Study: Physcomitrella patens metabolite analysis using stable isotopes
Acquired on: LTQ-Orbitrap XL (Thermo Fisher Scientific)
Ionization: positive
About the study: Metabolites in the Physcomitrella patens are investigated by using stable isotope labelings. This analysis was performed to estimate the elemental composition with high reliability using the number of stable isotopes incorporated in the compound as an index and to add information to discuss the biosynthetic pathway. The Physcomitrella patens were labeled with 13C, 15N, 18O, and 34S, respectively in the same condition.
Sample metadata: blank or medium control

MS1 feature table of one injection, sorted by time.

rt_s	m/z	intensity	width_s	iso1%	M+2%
3112	618.458	8.9e3	242	-	-
3112	188.631	8.7e3	221	-	-
3112	188.611	8.5e3	59	-	-
3112	188.644	8.1e3	36	-	-
3112	780.226	7.8e3	20	-	-
3112	556.385	7.2e3	13	-	-
3112	639.557	7.1e3	28	-	-
3112	423.274	6.9e3	13	-	-
3112	704.422	6.6e3	15	-	-
3112	698.483	6.5e3	28	-	-
3112	626.215	6.1e3	31	-	-
3112	546.291	5.7e3	36	-	-
3114	667.607	1.5e4	147	-	-
3114	405.322	7.8e3	165	-	-
3114	514.447	7.5e3	70	-	-
3114	584.416	6.5e3	50	-	-
3114	542.317	5.8e3	33	-	-
3117	662.375	6.3e3	31	-	-
3120	514.410	1.2e4	197	-	-
3120	815.214	9.9e3	152	-	-
3120	702.515	8.5e3	275	-	-
3120	420.296	5.4e3	18	-	-
3120	470.260	5.3e3	16	-	-
3120	688.427	5.1e3	21	-	-
3122	534.364	9.1e3	426	-	-
3122	712.499	7.2e3	42	-	-
3122	271.154	5.2e3	28	-	-
3122	438.234	5.2e3	18	-	-
3125	660.468	8.6e3	391	-	-
3125	181.122	7.1e3	16	-	-
3125	373.098	6.2e3	16	-	-
3125	344.243	6.0e3	33	-	-
3125	392.288	6.0e3	21	-	-
3127	686.484	9.1e3	155	-	-
3127	524.343	7.5e3	41	-	-
3127	744.526	7.4e3	43	-	-
3127	630.385	7.3e3	78	-	-
3127	416.337	6.8e3	16	-	-
3127	325.077	6.4e3	13	-	-
3127	688.463	5.8e3	37	-	-
3127	381.188	5.7e3	24	-	-
3127	656.510	5.4e3	59	-	-
3127	183.102	5.3e3	21	-	-
3130	614.484	1.1e4	81	-	-
3130	653.572	8.2e3	116	-	-
3130	500.322	6.5e3	37	-	-
3130	442.353	6.5e3	29	-	-
3130	743.192	6.0e3	52	-	-
3130	422.384	5.6e3	43	-	-
3130	652.391	5.2e3	29	-	-
3133	854.246	5.0e3	34	-	-
3135	570.458	1.6e4	78	-	-
3135	625.577	9.1e3	142	-	-
3135	684.505	6.5e3	18	-	-
3135	484.364	5.6e3	21	-	-
3135	654.494	5.5e3	19	-	-
3138	649.401	1.5e4	34	-	-
3138	478.265	1.3e4	516	-	-
3138	606.349	1.1e4	324	-	-
3138	460.254	1.1e4	445	-	-
3138	486.306	1.0e4	253	-	-
3138	746.505	8.1e3	26	-	-
3138	450.233	8.1e3	126	-	-
3138	386.254	8.1e3	239	-	-
3138	484.275	7.9e3	210	-	-
3138	532.421	7.4e3	72	-	-
3138	709.515	7.1e3	24	-	-
3138	560.452	6.9e3	51	-	-
3138	396.223	6.5e3	68	-	-
3138	470.421	6.5e3	21	-	-
3138	546.291	6.5e3	80	-	-
3138	544.312	6.1e3	29	-	-
3138	137.096	5.9e3	19	-	-
3138	772.557	5.7e3	24	-	-
3138	742.510	5.6e3	26	-	-
3138	542.369	5.4e3	29	-	-
3141	570.437	1.2e4	248	-	-
3141	646.453	8.7e3	292	-	-
3141	682.598	7.3e3	51	-	-
3141	664.390	7.0e3	141	-	-
3141	188.636	5.2e3	48	-	-
3143	422.290	1.3e4	11	-	-
3143	372.329	8.8e3	242	-	-
3143	590.426	7.5e3	297	-	-
3143	400.270	7.3e3	45	-	-
3143	730.510	6.1e3	37	-	-
3143	678.406	5.7e3	29	-	-
3143	538.520	5.2e3	32	-	-
3143	620.328	4.9e3	32	-	-
3146	484.448	1.2e4	11	-	-
3146	405.264	1.1e4	11	-	-
3146	528.245	1.1e4	24	-	-
3146	436.306	8.3e3	11	-	-
3146	662.448	5.8e3	45	-	-
3149	716.495	6.5e3	77	-	-
3151	411.347	1.4e4	21	-	-
3151	428.374	8.8e3	104	-	-
3151	556.276	7.5e3	21	-	-
3151	414.233	5.2e3	29	-	-
3154	498.416	1.3e4	182	-	-
3154	642.211	1.2e4	166	-	-
3154	636.359	8.3e3	372	-	-
3154	700.500	7.6e3	186	-	-
3154	320.207	7.3e3	50	-	-
3154	704.494	5.9e3	50	-	-
3154	412.379	5.8e3	24	-	-
3157	586.468	1.2e4	277	-	-
3157	556.421	9.5e3	279	-	-
3157	442.389	9.2e3	138	-	-
3157	602.499	7.3e3	96	-	-
3157	690.442	6.1e3	24	-	-
3157	572.343	5.4e3	11	-	-
3157	694.401	4.5e3	16	-	-
3159	484.400	1.4e4	187	-	-
3159	522.291	1.3e4	396	-	-
3159	516.317	1.1e4	223	-	-
3159	458.311	7.9e3	269	-	-
3159	526.411	7.9e3	185	-	-
3159	731.245	7.7e3	155	-	-
3159	646.489	7.5e3	76	-	-
3159	728.531	7.1e3	122	-	-
3159	612.556	7.1e3	92	-	-
3159	1026.321	6.3e3	19	-	-
3159	462.234	6.2e3	61	-	-
3159	602.353	5.8e3	77	-	-
3159	662.411	5.0e3	13	-	-
3162	311.294	1.4e4	19	-	-
3162	518.296	1.3e4	292	-	-
3162	590.354	1.1e4	364	-	-
3162	378.358	1.1e4	53	-	-
3162	530.369	1.1e4	763	-	-
3162	350.327	9.6e3	74	-	-
3162	742.547	7.3e3	141	-	-
3162	726.624	6.4e3	24	-	-
3162	710.630	6.1e3	37	-	-
3162	616.369	5.9e3	21	-	-
3162	282.222	5.6e3	35	-	-
3162	505.320	5.5e3	19	-	-
3162	169.086	5.4e3	16	-	-
3162	484.363	5.2e3	24	-	-
3165	588.447	1.1e4	255	-	-
3165	452.249	1.0e4	455	-	-
3165	548.379	9.7e3	83	-	-
3165	614.426	8.3e3	88	-	-
3165	443.334	7.8e3	29	-	-
3165	616.406	6.6e3	74	-	-
3165	746.541	6.5e3	32	-	-
3165	604.442	6.4e3	75	-	-
3165	774.536	5.8e3	35	-	-
3165	304.175	5.6e3	37	-	-
3165	490.374	5.3e3	21	-	-
3165	1146.327	5.0e3	43	-	-
3165	188.638	4.8e3	48	-	-
3167	602.463	1.0e4	274	-	-
3170	797.162	1.0e4	80	-	-
3170	456.368	9.4e3	393	-	-
3170	674.447	6.7e3	64	-	-
3173	394.353	1.2e4	69	-	-
3173	474.270	1.1e4	449	-	-
3173	642.458	9.9e3	255	-	-
3173	550.359	8.5e3	466	-	-
3173	696.614	8.2e3	123	-	-
3173	558.328	5.5e3	24	-	-
3173	316.212	5.2e3	29	-	-
3173	543.445	5.1e3	19	-	-
3175	516.353	1.0e4	896	-	-
3175	130.159	8.5e3	85	-	-
3175	654.494	7.6e3	45	-	-
3175	399.308	7.3e3	13	-	-
3178	488.286	1.3e4	347	-	-
3178	644.473	1.3e4	197	-	-
3178	644.510	1.3e4	221	-	-
3178	642.494	1.2e4	267	-	-
3178	630.494	1.2e4	270	-	-
3178	608.364	1.1e4	255	-	-
3178	628.478	1.1e4	251	-	-
3178	582.348	9.6e3	376	-	-
3178	586.395	9.1e3	61	-	-
3178	496.275	8.4e3	226	-	-
3178	650.375	8.2e3	294	-	-
3178	732.526	7.7e3	61	-	-
3178	344.243	7.3e3	43	-	-
3178	499.251	7.2e3	19	-	-
3178	690.479	7.0e3	21	-	-
3178	434.311	6.0e3	35	-	-
3178	816.584	5.9e3	48	-	-
3178	460.363	5.8e3	27	-	-
3178	594.385	5.6e3	21	-	-
3178	483.257	5.4e3	35	-	-
3181	355.282	8.3e3	37	-	-
3181	646.416	6.7e3	61	-	-
3181	928.267	4.7e3	19	-	-
3183	670.489	9.1e3	241	-	-
3183	730.510	7.3e3	24	-	-
3183	474.379	7.1e3	53	-	-
3183	482.421	7.1e3	26	-	-
3183	676.390	5.7e3	29	-	-
3183	668.582	5.6e3	37	-	-
3183	688.463	5.1e3	43	-	-
3186	428.265	5.3e3	27	-	-
